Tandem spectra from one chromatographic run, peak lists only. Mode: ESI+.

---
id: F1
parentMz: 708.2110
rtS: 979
masses: [124.0886,306.1399,362.1954,418.2626,419.2665,474.3250,475.3281,530.3941,706.2105,708.2053]
heights: [1,1,2,6,1,12,2,2,4,100]

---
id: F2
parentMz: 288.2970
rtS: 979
masses: [70.0689,71.0702,71.0883,85.1042,88.0795,102.0957,106.0901,107.0896,139.9847,207.0035,244.2698,248.9898,270.2867,288.2988]
heights: [35,4,7,5,100,10,69,7,8,4,4,11,9,32]

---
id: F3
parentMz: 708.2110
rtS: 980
masses: [124.0947,362.2009,418.2630,419.2700,474.3243,475.3293,530.3912,706.2041,706.2311,708.2050]
heights: [1,2,5,1,10,3,1,2,1,100]

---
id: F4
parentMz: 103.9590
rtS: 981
masses: [65.0403,67.0472,77.0600,78.0379,79.0594,80.0553,91.0563,92.0549,93.0643]
heights: [30,15,19,38,45,16,21,75,100]

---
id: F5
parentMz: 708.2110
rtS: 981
masses: [200.0676,302.0456,362.1953,418.2625,474.3233,475.3236,530.3837,706.2084,708.2045]
heights: [1,1,1,4,7,3,1,3,100]

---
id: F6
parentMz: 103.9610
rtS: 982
masses: [58.0685,65.0423,66.0506,67.0597,77.0434,79.0565,80.0630,92.0549,93.0601]
heights: [17,100,73,51,49,20,13,67,29]

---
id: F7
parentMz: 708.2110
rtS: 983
masses: [108.0817,132.0038,199.0555,200.0713,274.0445,302.0426,369.1052,418.2645,419.2720,439.2112,474.3070,474.3359,706.2168,708.2047]
heights: [2,1,1,3,1,4,1,5,1,2,1,3,4,100]

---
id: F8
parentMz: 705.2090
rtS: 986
masses: [109.1062,116.1053,189.0759,227.1423,267.0017,283.0551,421.2617,435.8002,463.1872,505.3373,508.4679,663.5543,703.6229,705.2071]
heights: [1,1,1,1,2,1,1,1,1,1,1,1,1,100]

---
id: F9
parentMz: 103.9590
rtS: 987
masses: [65.0410,67.0382,67.0472,77.0437,78.0375,79.0580,80.0463,80.0572,92.0539,93.0626]
heights: [49,28,28,100,68,26,24,24,97,56]

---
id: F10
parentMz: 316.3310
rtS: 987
masses: [70.0686,71.0886,72.0919,85.1075,88.0789,89.0839,106.0910,107.0938,298.3203,299.3280,316.3295]
heights: [26,6,10,5,100,5,98,5,16,5,86]

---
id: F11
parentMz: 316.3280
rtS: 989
masses: [70.0698,71.0885,88.0791,89.0819,102.0945,106.0905,146.0927,176.9797,213.1175,236.1082,272.2995,278.1558,298.3203,316.3284]
heights: [30,6,82,10,21,73,6,6,6,5,5,5,11,100]

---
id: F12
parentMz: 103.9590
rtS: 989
masses: [60.9754,65.0414,65.0474,67.0600,74.0157,77.0434,78.0367,79.0590,91.0503,92.0539,93.0626]
heights: [11,13,37,53,13,29,11,12,12,100,25]

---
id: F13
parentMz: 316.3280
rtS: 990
masses: [70.0686,71.0727,71.0897,85.1061,88.0795,89.0845,98.0664,102.0930,106.0902,237.1269,272.3035,298.0479,298.3151,316.3274]
heights: [38,5,13,9,100,11,4,19,83,4,5,7,28,73]

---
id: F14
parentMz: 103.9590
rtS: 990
masses: [63.0266,65.0433,67.0608,78.0355,79.0586,80.0562,91.0571,92.0520,93.0597]
heights: [18,81,17,32,33,15,16,100,71]

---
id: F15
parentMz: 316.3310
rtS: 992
masses: [70.0690,88.0801,89.0810,102.0976,106.0905,106.1343,116.9156,213.1226,237.1261,238.1200,254.2934,270.3026,298.3214,316.3302]
heights: [40,77,11,12,100,6,6,9,6,8,5,7,27,88]

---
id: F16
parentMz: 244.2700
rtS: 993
masses: [83.0639,107.0649,124.0916,148.0927]
heights: [7,11,100,13]

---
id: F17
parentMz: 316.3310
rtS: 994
masses: [70.0689,71.0916,85.1007,88.0798,89.0846,102.0954,106.0908,213.1231,222.1092,298.3165,316.3290]
heights: [34,8,4,100,7,24,80,4,5,26,94]

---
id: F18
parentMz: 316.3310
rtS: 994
masses: [70.0677,71.0889,88.0790,88.1158,102.0963,106.0900,212.1123,213.1212,237.1175,255.2910,256.2720,298.3242,316.3307]
heights: [52,5,100,5,21,59,7,6,7,4,6,28,85]

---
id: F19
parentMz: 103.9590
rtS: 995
masses: [51.0271,62.8954,65.0406,65.0469,66.0511,67.0432,67.0562,77.0425,79.0567,80.0539,92.0530,92.8957,93.0624]
heights: [28,12,39,17,13,13,12,40,35,12,100,12,93]

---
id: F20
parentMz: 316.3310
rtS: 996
masses: [70.0684,71.0906,88.0786,89.0861,102.0957,106.0903,124.9693,147.0641,213.1161,213.1286,254.2876,270.2842,298.3174,316.3298]
heights: [41,12,90,10,32,74,6,4,4,6,13,5,29,100]

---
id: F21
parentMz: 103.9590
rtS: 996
masses: [60.0060,65.0429,66.0386,67.0561,77.0434,78.0414,79.0478,79.0588,91.0494,92.0551,93.0616]
heights: [7,44,7,24,24,6,23,6,12,82,100]

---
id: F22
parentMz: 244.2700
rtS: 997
masses: [83.0640,107.0635,124.0913,125.0946,148.0926]
heights: [6,11,100,4,13]

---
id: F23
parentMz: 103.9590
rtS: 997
masses: [62.0174,65.0427,66.0519,67.0426,67.0553,67.0613,78.0355,79.0506,79.0589,80.0507,89.0427,92.0539,93.0593]
heights: [10,66,11,10,7,7,9,13,26,42,8,100,59]

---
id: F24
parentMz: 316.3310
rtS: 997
masses: [70.0689,71.0894,86.0670,88.0796,102.0963,106.0900,107.0934,263.1310,298.3181,316.3293]
heights: [27,5,4,100,23,42,5,4,28,100]

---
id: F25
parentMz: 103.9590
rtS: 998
masses: [65.0413,67.0570,77.0397,78.0400,78.0516,79.0583,80.0539,81.0734,89.0407,91.0446,91.0562,92.0519,93.0630]
heights: [66,62,20,17,17,15,69,17,18,35,19,100,85]

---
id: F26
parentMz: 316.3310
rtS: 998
masses: [70.0680,71.0899,85.1067,88.0792,89.1062,102.0943,106.0904,107.0931,214.1254,278.1449,298.3191,299.3240,316.3305]
heights: [37,7,11,98,9,17,61,11,4,5,29,7,100]

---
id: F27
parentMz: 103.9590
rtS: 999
masses: [62.9330,65.0402,66.0448,67.0580,77.0438,78.0396,79.0482,79.0548,79.0583,80.0580,81.0509,92.0486,92.0571,93.0599]
heights: [13,52,6,30,14,11,8,7,6,20,6,13,20,100]

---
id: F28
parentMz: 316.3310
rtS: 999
masses: [70.0683,71.0902,85.1064,88.0795,89.0790,102.0960,106.0916,168.1816,213.1183,274.3090,278.1481,298.3141,303.1490,316.3306]
heights: [24,5,5,59,4,9,58,10,8,4,4,11,4,100]

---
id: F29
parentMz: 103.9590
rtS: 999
masses: [65.0417,67.0565,77.0426,78.0373,79.0529,80.0517,81.0599,89.0365,91.0568,92.0530,93.0616]
heights: [63,25,17,20,9,10,22,9,31,100,78]

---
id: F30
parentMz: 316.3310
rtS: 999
masses: [70.0692,71.0739,85.1039,86.0647,88.0798,89.0841,102.0964,106.0884,213.1173,254.2964,272.3004,298.3165,299.3204,316.3293]
heights: [25,7,3,5,81,4,14,75,6,6,10,20,5,100]

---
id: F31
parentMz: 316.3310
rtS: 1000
masses: [70.0683,71.0909,88.0794,102.0973,104.0761,106.0903,298.3210,316.3287]
heights: [24,5,100,10,4,47,23,91]

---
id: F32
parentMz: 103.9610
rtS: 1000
masses: [65.0414,66.0510,67.0462,67.0570,74.0787,77.0408,78.0421,79.0565,80.0553,92.0544,93.0621]
heights: [21,9,4,6,4,14,6,25,18,100,42]

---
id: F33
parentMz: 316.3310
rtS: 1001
masses: [70.0688,71.0889,86.0647,88.0792,102.0959,106.0909,107.0917,272.3056,298.3173,299.3253,316.3305]
heights: [29,4,4,89,18,79,5,4,28,4,100]

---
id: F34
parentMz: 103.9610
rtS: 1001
masses: [64.9906,65.0409,67.0579,77.0420,78.0368,79.0539,80.0561,80.0694,81.0758,92.0522,93.0588]
heights: [5,51,13,17,11,17,9,7,7,100,35]

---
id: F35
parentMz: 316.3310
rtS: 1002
masses: [70.0690,71.0896,85.0945,85.1065,86.0658,88.0793,102.0947,106.0901,213.1166,254.2968,272.3036,298.3187,299.3231,316.3291]
heights: [39,9,7,7,8,95,26,85,7,4,10,23,11,100]

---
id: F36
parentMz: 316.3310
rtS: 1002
masses: [70.0694,71.0757,88.0794,89.0847,102.0960,106.0897,107.0974,213.1200,254.2923,298.3199,299.3155,316.3307]
heights: [25,4,100,8,13,81,4,8,6,23,10,93]

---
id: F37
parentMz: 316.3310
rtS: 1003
masses: [68.0582,70.0696,71.0884,88.0800,102.0974,104.1038,106.0917,107.0950,252.8979,254.2887,272.3068,298.3211,316.3292]
heights: [4,33,3,71,26,3,50,5,6,4,5,26,100]

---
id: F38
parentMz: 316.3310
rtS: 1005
masses: [70.0691,71.0912,85.1082,88.0785,102.0935,106.0902,141.1259,213.1214,278.1401,298.3185,299.3335,316.3312]
heights: [31,11,6,82,24,80,5,3,4,19,4,100]

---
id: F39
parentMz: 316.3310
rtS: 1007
masses: [70.0696,71.0898,77.0474,85.1063,88.0793,102.0960,106.0894,140.1443,213.1159,272.2859,298.3145,298.3305,299.3146,316.3270]
heights: [31,8,8,5,100,26,81,8,7,7,32,9,10,82]

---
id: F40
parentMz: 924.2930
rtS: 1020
masses: [147.0709,207.0391,223.0707,267.0069,268.0077,268.9893,281.0592,282.0600,341.0271,342.0277,355.0797,356.0805,357.0788,429.0989]
heights: [13,14,15,66,10,19,68,12,93,22,100,28,10,10]

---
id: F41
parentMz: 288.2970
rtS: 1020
masses: [70.0685,71.0893,85.1039,88.0793,89.0827,102.0974,106.0912,107.0908,107.9889,178.9658,248.9953,250.9730,252.9504,288.2984]
heights: [59,8,8,100,9,22,47,13,10,12,45,15,8,56]
